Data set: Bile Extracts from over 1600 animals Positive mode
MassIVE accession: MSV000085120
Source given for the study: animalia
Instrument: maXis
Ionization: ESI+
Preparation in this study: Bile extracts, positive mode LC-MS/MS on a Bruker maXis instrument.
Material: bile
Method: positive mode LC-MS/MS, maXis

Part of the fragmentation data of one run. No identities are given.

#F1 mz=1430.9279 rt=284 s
strong (>30%): 466.315 965.617 966.622 500.302 467.320
medium (5-30%): 931.628 967.624 448.305 430.293 932.631 412.284 501.306 464.279 482.296 968.622 468.323
weak (<5%): 431.298 449.315 933.632 502.306 966.436 483.294 465.274

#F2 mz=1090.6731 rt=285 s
strong (>30%): 412.282 430.294 625.357 466.315 413.288 448.303
medium (5-30%): 626.363 431.297 337.251 447.235 449.313 607.349 465.248 467.315 589.330 414.299 464.281 432.308 627.360 590.334 608.356
weak (<5%): 338.256 271.201 253.192 395.292 450.308 395.265 622.032

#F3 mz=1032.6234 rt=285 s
strong (>30%): 464.282 412.284 430.292
medium (5-30%): 482.290 500.305 465.284 413.287 466.310 448.304 431.297 337.250 501.305 483.298 449.305 467.320
weak (<5%): 338.253 339.264 625.362 502.309 414.280 462.264 319.241 522.288 484.287 480.284 498.298 184.075 607.350

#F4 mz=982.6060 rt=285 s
strong (>30%): 412.283 430.296 462.266
medium (5-30%): 466.312 464.280 413.287 337.251 448.305 431.300 480.278 488.295 463.275 465.283 467.314 522.288 449.310 500.303 338.253 498.289 481.280 426.301 482.285 414.294
weak (<5%): 319.239 444.311 432.304 504.274 499.296

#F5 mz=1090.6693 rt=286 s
strong (>30%): 412.283 430.295 413.288 625.357 466.314 448.306 431.303
medium (5-30%): 589.333 626.358 449.313 337.251 607.349 590.344 467.318 464.282 414.293 395.287 432.312 289.218 608.348 271.200 338.249
weak (<5%): 622.026 629.366 465.245 447.237 253.192 465.277

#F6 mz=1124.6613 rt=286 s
strong (>30%): 464.283 589.336 465.286
medium (5-30%): 500.302 625.357 431.314 413.305 482.291 607.350 590.337 626.367 395.295 412.281 466.284 488.298 483.305 430.298 501.309 608.353 449.329 414.310 447.233 271.207
weak (<5%): 432.316 289.214 467.314 253.194 448.309

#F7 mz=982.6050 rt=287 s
strong (>30%): 412.283 430.294 464.280 462.265 413.288 466.317
medium (5-30%): 337.250 448.306 431.297 480.276 488.297 465.283 463.265 449.311 467.320 498.287 482.291 522.283 338.255 500.302 414.294 319.245
weak (<5%): 504.276 481.273 432.306 339.271 483.290 412.165

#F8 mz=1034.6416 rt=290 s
strong (>30%): 464.282 412.284 430.293 413.287 465.283 500.303
medium (5-30%): 482.292 337.253 448.305 431.298 466.309 426.299 444.309 502.310 501.308 625.355 483.289 338.259 480.327 414.290 462.265 449.312 488.302 518.330 467.296 464.180
weak (<5%): 427.299 319.242

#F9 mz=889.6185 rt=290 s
strong (>30%): 466.313 412.283 430.293 426.298 448.306 337.249 427.302 467.317
medium (5-30%): 444.310 413.288 431.298 445.312 480.330 371.253 449.309 462.318 338.256 481.328 389.263 353.245 319.242 414.284 407.239 502.316 488.294 432.297 428.306
weak (<5%): 468.322

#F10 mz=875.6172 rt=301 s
strong (>30%): 413.302 431.313 414.305 355.262
medium (5-30%): 373.271 432.315 412.283 356.264 395.292 415.309 430.294 374.276
weak (<5%): 433.319 337.252 157.086 369.313 449.321 253.193 396.296 466.316 450.321

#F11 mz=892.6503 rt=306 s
strong (>30%): 414.299 413.303 431.313
medium (5-30%): 432.310 430.294 484.358 412.284 450.323 339.268 466.315 449.322 415.307 448.304 355.264 157.086 467.333
weak (<5%): 395.295 337.250 321.258 373.270 433.322 485.364 443.274 412.235 356.268 429.303 488.288 429.281

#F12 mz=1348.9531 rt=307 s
strong (>30%): 450.319 432.309 414.298 451.323
medium (5-30%): 899.636 900.639 433.312 415.301
weak (<5%): 452.326 901.642

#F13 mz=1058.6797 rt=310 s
strong (>30%): 414.298
medium (5-30%): 415.302 432.309 609.362 450.319 449.251 610.367 433.316 255.210 339.266 451.324 416.308
weak (<5%): 591.354 273.220 397.310 611.367

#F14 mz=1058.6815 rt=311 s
strong (>30%): 414.299 415.303
medium (5-30%): 609.362 432.309 450.320 449.254 610.366 433.316 255.211 451.326 591.353 339.266
weak (<5%): 273.221 416.309 397.308 611.373

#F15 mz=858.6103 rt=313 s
strong (>30%): 414.299
medium (5-30%): 415.301 432.311 391.246 450.321 339.267 413.304 356.295 433.314
weak (<5%): 359.183 489.319 431.316 392.247 416.309 451.326 321.259 340.271 412.279

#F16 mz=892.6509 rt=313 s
strong (>30%): 431.314 413.303 484.362 414.306 432.318
medium (5-30%): 485.365 449.323 489.315 373.272 486.367 415.311 355.263
weak (<5%): 430.294 433.322 466.316 412.287 424.316 450.327

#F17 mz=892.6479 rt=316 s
strong (>30%): 466.299 413.302 431.313 484.363
medium (5-30%): 414.303 467.299 412.285 432.315 430.297 365.321 485.365 448.307 464.283 383.328 433.282 427.300 468.298 177.165 449.304 384.337 415.312 126.022 337.250 373.274 341.279 355.260
weak (<5%): 356.266 374.282

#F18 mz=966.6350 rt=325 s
strong (>30%): 414.298 415.303
medium (5-30%): 432.306 450.319 433.311 463.285 339.268 464.284 416.303 451.328
weak (<5%): 447.306 413.301 481.295 430.290 412.282 448.297 451.280 273.221 468.310 340.269 517.315 482.297 431.283 401.334

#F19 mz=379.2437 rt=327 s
strong (>30%): 379.244
medium (5-30%): 377.231 320.219 291.220
weak (<5%): 301.210 109.099 107.084 171.120 173.099 149.060 335.265 201.128 193.126 133.103 349.217 302.202 321.214 255.214 192.144 203.101 291.190 303.206 334.232 149.108 265.185 145.099 337.223 209.120

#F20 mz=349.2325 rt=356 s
strong (>30%): 349.233
medium (5-30%): 347.216 105.068 131.084 107.083 203.179 159.122 250.252 185.128 149.135 173.092 119.087 221.118 121.064 272.233 300.244 187.116 171.122 347.183 331.156 163.111 214.168 183.111 184.080 155.085 173.132 159.078 95.086

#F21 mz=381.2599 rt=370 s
strong (>30%): 381.258 379.246 184.073
medium (5-30%): 317.221 349.243 264.265 285.193 317.192 223.143 161.103 205.128 318.214 189.134 176.124 213.168
weak (<5%): 131.090 173.129 173.101 125.003 379.174 217.168 311.184 107.086 123.113 134.090 119.085 229.143 348.311

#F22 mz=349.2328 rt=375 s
strong (>30%): 349.234
weak (<5%): 308.256 209.113 201.161 171.116 147.115 347.216 119.089 123.114 133.101 173.123 333.238 131.088 235.133 149.135 183.116 153.126 201.133 319.241 212.167 271.188 107.089 121.101 149.091 161.125 247.086 195.105 197.131

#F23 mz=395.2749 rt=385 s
strong (>30%): 395.277
medium (5-30%): 184.073 393.261
weak (<5%): 209.107 161.099 125.000 185.080 376.264 121.098 119.083 334.270 128.145 95.090 143.083 361.242 105.070 362.307 97.106 149.025 363.279 316.238 107.080 165.055 149.137 159.086 177.132 297.144 377.275

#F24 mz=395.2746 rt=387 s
strong (>30%): 395.275 184.074
medium (5-30%): 393.262 128.144
weak (<5%): 185.079 209.108 125.000 121.103 195.100 365.269 135.116 133.099 105.072 393.357 98.986 392.259 161.092 149.023 345.230 187.148 366.265 392.306 264.174

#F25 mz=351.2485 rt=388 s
strong (>30%): 351.249 217.161
medium (5-30%): 349.234 161.098 310.278 218.163 201.128 223.128 251.160 175.111 145.090 177.128 109.103 217.127 135.118
weak (<5%): 190.126 205.119 133.099 159.117 143.083 171.114 175.144 173.102 199.144 149.100 283.208 304.229 135.079

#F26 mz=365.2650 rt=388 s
strong (>30%): 365.264
medium (5-30%): 363.249 363.223 151.035 332.229
weak (<5%): 195.099 348.249 175.154 173.132 185.134 108.086 109.099 304.228 107.090 161.141 119.084 196.106 196.163 335.235 179.137 309.265 217.187 153.064 143.092 189.155 199.111 157.083 173.105

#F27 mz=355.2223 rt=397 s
strong (>30%): 355.220
medium (5-30%): 173.129 293.203 131.090 157.103 197.136 133.103 109.102 105.072 121.101 134.095 119.080 214.161 215.140 135.117 142.081 185.133 95.063 117.071 177.161 159.109 215.179 187.150 125.094 145.103 169.102 207.140 123.118

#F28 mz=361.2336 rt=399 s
strong (>30%): 361.235
medium (5-30%): 145.104 173.132 359.212 359.240 255.208 129.069 147.079 159.086 177.065 123.113 145.060 161.127 163.115 147.116 161.103 159.118 184.070 199.104 330.204 165.130 133.104 121.105 95.087 105.072 148.118 185.138 120.093

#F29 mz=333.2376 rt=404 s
strong (>30%): 333.234
medium (5-30%): 331.220 119.090 107.089 141.074 133.100 135.086 264.208 117.065 215.098 161.136 185.136 173.130 257.211 184.117 111.031 149.128 95.086 123.112 137.101 175.142 216.170 303.236 102.066 161.082 135.124 201.134 183.115

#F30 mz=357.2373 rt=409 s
strong (>30%): 357.237
medium (5-30%): 133.102 119.081
weak (<5%): 117.070 175.153 109.103 145.100 157.096 149.095 131.085 121.104 257.183 201.116 326.237 185.135 298.238 95.082 147.103 135.110 206.116 156.090 163.103 165.127 323.221 181.094 135.092 223.206 105.066

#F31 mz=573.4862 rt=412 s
strong (>30%): 573.478 119.082 184.076 147.118 189.158 571.472 175.148 135.116 145.104
medium (5-30%): 541.448 187.147 161.134 149.127 203.181 133.100 215.179 123.117 185.134 163.147 319.255 159.114 173.131 277.209 571.346 189.126 203.139 221.156 163.107

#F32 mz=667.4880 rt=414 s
strong (>30%): 357.238 184.073
medium (5-30%): 333.238 358.242
weak (<5%): 334.243 185.076 359.244

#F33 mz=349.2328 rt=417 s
strong (>30%): 349.232
weak (<5%): 105.069 347.216 131.086 117.073 145.100 107.085 175.144 187.149 135.084 159.115 121.101 201.176 109.089 237.103 129.068 189.160 155.079 174.132 215.147 173.131 159.086 335.191 171.071 141.071 161.143 189.125 285.214

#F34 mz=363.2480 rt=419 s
strong (>30%): 363.247
medium (5-30%): 209.113 361.267
weak (<5%): 251.046 333.236 210.115 279.149 151.118 252.053 263.154 133.100 264.160 335.189 280.162

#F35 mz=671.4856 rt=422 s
strong (>30%): 363.248
medium (5-30%): 364.252 365.263 331.223
weak (<5%): 332.225 209.115

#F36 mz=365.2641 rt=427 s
strong (>30%): 365.263
medium (5-30%): 363.248
weak (<5%): 209.116 333.238

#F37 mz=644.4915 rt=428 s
strong (>30%): 335.253 331.221
medium (5-30%): 332.225 336.257 365.266 333.234

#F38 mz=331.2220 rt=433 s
strong (>30%): 331.225
medium (5-30%): 133.090 121.100 145.102 159.095 131.088
weak (<5%): 161.130 274.224 117.073 133.105 105.072 219.210 95.087 163.145 187.101 129.072 139.095 263.243 245.220 119.084 97.101 159.121 203.167 329.246 162.099 177.128 280.208 175.159

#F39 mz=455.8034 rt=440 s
strong (>30%): 184.073 137.047
medium (5-30%): 199.148 217.162 203.143 231.138 211.083 245.152 185.075 259.167
weak (<5%): 159.119 138.049 203.181 189.164 175.149 263.156 173.135 200.154 185.129 125.000 149.135 133.100 177.163 121.102 161.133 277.184 415.264 227.143

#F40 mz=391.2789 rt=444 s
strong (>30%): 391.279
medium (5-30%): 389.264 184.073 251.043 126.021 389.229 371.280 209.101 325.206 147.117 175.095 239.179 195.096 109.098 124.094 290.207 207.142 343.203 187.117 209.155 314.203 153.072 163.104 175.114 333.239
weak (<5%): 252.049 231.100 140.066

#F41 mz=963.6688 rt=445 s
strong (>30%): 493.328 184.073
medium (5-30%): 521.274 494.330 522.289 521.345 523.271 341.299 463.315 495.331 522.368 525.342 497.361 519.368 503.272 493.237 527.370 525.264 463.277 524.347 525.036 489.308 495.295 523.031 464.321 497.316 523.372 209.116

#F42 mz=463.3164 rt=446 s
strong (>30%): 463.316
medium (5-30%): 184.072 137.045 412.281
weak (<5%): 337.245 461.317 461.286 341.300 255.207 303.229 319.250 161.131 159.116 211.149 209.133 135.119 246.161 149.137 173.137 199.150 171.117 95.089 123.083 241.157 213.163 223.147 201.168 460.378

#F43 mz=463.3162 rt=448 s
strong (>30%): 463.314 184.074
medium (5-30%): 137.045 412.281 461.321 185.077 211.154 337.243 158.078
weak (<5%): 319.245 211.084 461.270 341.299 197.128 213.167 227.178 147.113 109.094 460.446 227.131 159.114 429.285 171.112 241.144 151.112 195.101 185.139 183.099

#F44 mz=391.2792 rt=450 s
strong (>30%): 391.277
medium (5-30%): 209.113 184.071 347.184 389.269 349.240 237.145
weak (<5%): 249.143 329.170 327.169 147.119 251.044 175.116 123.114 175.150 210.089 124.996 133.098 329.194 215.190 211.117 164.093 187.145 105.070 225.046 243.057 327.131 229.157

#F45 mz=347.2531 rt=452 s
strong (>30%): 347.252
medium (5-30%): 105.072 143.075 137.097 123.110 119.086 107.081 121.103 131.087 117.075 177.156 147.127 159.115 95.082 133.098
weak (<5%): 205.164 175.156 185.128 289.268

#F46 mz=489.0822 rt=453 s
strong (>30%): 149.023
medium (5-30%): 172.956 184.076 150.025 174.955
weak (<5%): 487.328 486.354 413.271 207.099 167.091 486.321 205.093 235.133

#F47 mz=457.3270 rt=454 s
strong (>30%): 457.328 184.075
medium (5-30%): 439.314 137.045 455.313 440.313 124.996
weak (<5%): 185.078 121.104 199.132 135.116 241.203 130.069 201.125 438.329 215.172 159.117 149.025 147.118 201.165 194.914 145.103 187.133 189.087 206.941 441.327 391.277 454.425

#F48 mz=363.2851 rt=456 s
strong (>30%): 363.282 361.267
medium (5-30%): 158.105 184.066 185.121 227.091 341.206 107.088 131.077 161.144 340.217 358.225 141.066 339.221 209.122 213.158 209.102 157.109

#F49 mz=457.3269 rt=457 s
strong (>30%): 457.332 184.075
medium (5-30%): 439.306 455.316 184.046 175.148 137.050 455.279 149.018 211.078 149.137 189.170 192.932 135.086 440.311 194.931 294.975 145.099 147.108 177.166 197.195 135.112 426.279
weak (<5%): 121.099 109.103 185.081 163.110 167.108

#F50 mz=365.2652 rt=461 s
strong (>30%): 365.267
medium (5-30%): 363.251 184.076 145.101 124.079 193.101 304.272 184.119 277.169

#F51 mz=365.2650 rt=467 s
strong (>30%): 365.266
medium (5-30%): 363.259 363.234 105.067 149.020 145.100 363.305
weak (<5%): 193.198 211.149 121.097 243.155 286.259 157.105
